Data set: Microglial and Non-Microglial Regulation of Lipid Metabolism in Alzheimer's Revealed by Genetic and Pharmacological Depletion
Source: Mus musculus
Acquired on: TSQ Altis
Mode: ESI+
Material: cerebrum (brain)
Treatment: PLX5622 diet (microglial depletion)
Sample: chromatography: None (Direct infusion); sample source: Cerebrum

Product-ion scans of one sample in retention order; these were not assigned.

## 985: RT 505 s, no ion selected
816.7291/100
817.7769/73
692.5316/55
820.7170/51
818.7830/49
693.6209/32
806.7991/30
832.7366/28
802.8751/21
778.7504/20

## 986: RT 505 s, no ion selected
692.5715/100
806.6167/61
817.7136/60
816.6758/58
832.8037/46
693.5668/30
820.7410/28
815.7765/26
818.7867/20
807.8234/20

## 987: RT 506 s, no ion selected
817.6332/100
692.5607/71
816.8436/58
806.6513/44
818.8194/31
835.7015/24
834.8599/23
804.9478/21
694.6428/18
807.9280/18

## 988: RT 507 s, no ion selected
692.5308/100
816.7066/95
806.7385/64
834.6035/45
818.6920/43
817.7368/37
693.4247/36
807.4838/32
833.9666/28
808.6464/23

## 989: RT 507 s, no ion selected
816.7390/100
692.6062/86
817.7791/67
818.7812/57
693.5801/51
734.6414/45
834.7139/43
832.6865/43
804.7597/42
802.5311/30

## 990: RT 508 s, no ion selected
692.6245/100
816.5474/98
817.7435/84
818.8221/46
806.7892/46
832.7314/40
790.7721/36
749.7017/29
815.6623/28
693.5775/28

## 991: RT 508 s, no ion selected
692.5670/100
816.6783/100
804.7508/46
818.6877/45
806.6959/41
819.6318/27
694.6066/26
817.9363/24
834.7050/23
691.7964/22

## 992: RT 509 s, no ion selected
816.7405/100
692.6327/61
817.8172/33
832.5618/31
792.5847/28
806.6017/27
834.8984/22
693.6241/21
807.8364/15
821.0181/11

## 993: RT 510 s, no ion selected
692.6362/100
816.8685/75
832.7389/40
817.9322/38
806.8440/31
818.7012/24
693.5934/20
804.7872/18
834.9119/16
819.7775/16

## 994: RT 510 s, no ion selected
816.7363/100
692.5380/83
817.6658/44
818.6551/40
819.6447/31
749.6434/29
806.8072/26
832.7552/24
834.7372/23
820.8280/16

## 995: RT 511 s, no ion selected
692.4767/100
816.7051/97
817.8051/37
806.7237/35
693.6236/32
834.7767/24
779.7500/18
803.3362/17
820.7422/16
832.6934/15

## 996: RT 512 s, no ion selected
692.5584/100
816.7811/58
693.5995/33
820.8749/21
818.7034/19
734.7156/14
819.7877/14
817.7321/14
804.8407/12
814.8666/12
